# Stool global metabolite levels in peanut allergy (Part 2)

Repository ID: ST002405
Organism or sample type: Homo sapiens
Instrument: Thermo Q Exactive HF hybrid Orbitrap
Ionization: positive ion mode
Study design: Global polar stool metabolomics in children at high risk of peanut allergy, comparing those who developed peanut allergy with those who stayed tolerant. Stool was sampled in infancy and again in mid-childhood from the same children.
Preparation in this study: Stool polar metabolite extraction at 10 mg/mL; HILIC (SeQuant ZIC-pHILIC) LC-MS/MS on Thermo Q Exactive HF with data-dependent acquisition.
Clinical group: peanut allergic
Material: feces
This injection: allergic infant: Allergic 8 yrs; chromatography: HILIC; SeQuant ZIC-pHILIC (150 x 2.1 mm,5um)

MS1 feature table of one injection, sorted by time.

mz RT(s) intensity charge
234.077 319 1.3e5 -
282.132 319 1.2e5 -
484.300 319 9.5e4 -
271.128 319 9.2e4 -
263.104 320 4.1e5 1
342.153 320 3.4e5 -
130.087 320 3.2e5 -
195.123 320 2.8e5 -
203.184 320 2.8e5 -
234.134 320 2.5e5 -
298.127 320 2.3e5 -
90.092 320 1.9e5 -
231.133 320 1.9e5 -
226.071 320 1.9e5 -
241.117 320 1.5e5 -
152.129 320 1.3e5 -
105.043 320 1.3e5 -
334.148 320 1.1e5 -
174.085 320 1.1e5 -
398.143 320 1.1e5 -
214.071 320 1.1e5 -
124.089 320 1.1e5 -
217.107 320 1.1e5 -
235.108 320 1.0e5 -
273.143 320 9.5e4 -
304.139 320 9.2e4 -
360.167 320 9.1e4 -
196.097 322 4.2e5 -
134.081 322 4.1e5 -
229.155 322 4.0e5 1
208.118 322 3.9e5 -
292.140 322 3.3e5 -
364.267 322 2.8e5 -
472.242 322 2.3e5 -
247.128 322 2.3e5 -
296.113 322 2.0e5 -
289.090 322 2.0e5 -
211.108 322 1.8e5 -
294.156 322 1.8e5 -
324.130 322 1.8e5 -
225.107 322 1.6e5 -
241.119 322 1.6e5 -
206.103 322 1.5e5 -
217.118 322 1.4e5 -
280.116 322 1.2e5 -
218.138 322 1.1e5 -
200.111 322 1.0e5 -
279.134 322 9.7e4 -
340.138 322 9.6e4 -
124.064 323 5.6e5 -
263.102 323 4.1e5 1
292.138 323 3.5e5 -
132.102 323 3.5e5 -
472.247 323 3.1e5 -
227.133 323 3.0e5 -
206.093 323 2.1e5 -
298.130 323 1.8e5 -
249.169 323 1.7e5 -
237.097 323 1.6e5 -
213.099 323 1.5e5 -
266.101 323 1.4e5 -
201.112 323 1.2e5 -
311.072 323 1.1e5 -
335.158 323 1.1e5 -
237.087 323 1.1e5 -
132.048 323 1.1e5 -
127.059 323 1.1e5 -
119.061 323 1.0e5 -
265.117 323 9.7e4 -
364.271 325 3.3e5 -
369.223 325 2.0e5 -
248.148 325 1.7e5 -
197.092 325 1.4e5 -
180.160 325 1.2e5 -
139.018 325 1.1e5 -
206.081 325 1.1e5 -
335.162 325 1.0e5 -
126.044 326 4.9e5 -
242.114 326 3.7e5 -
240.122 326 2.3e5 -
234.088 326 1.4e5 -
124.368 326 1.4e5 -
221.095 326 1.3e5 -
219.086 326 1.1e5 -
214.091 326 1.0e5 -
311.075 327 1.6e5 -
124.089 327 1.3e5 -
124.025 327 1.1e5 -
288.161 327 9.3e4 -
100.113 327 9.2e4 -
288.145 329 4.3e5 -
125.037 329 2.9e5 -
247.130 329 2.1e5 -
123.712 329 1.8e5 -
124.369 329 1.3e5 -
153.055 329 1.2e5 -
149.060 329 9.5e4 -
288.143 330 4.6e5 -
147.064 330 4.3e5 -
232.119 330 3.8e5 -
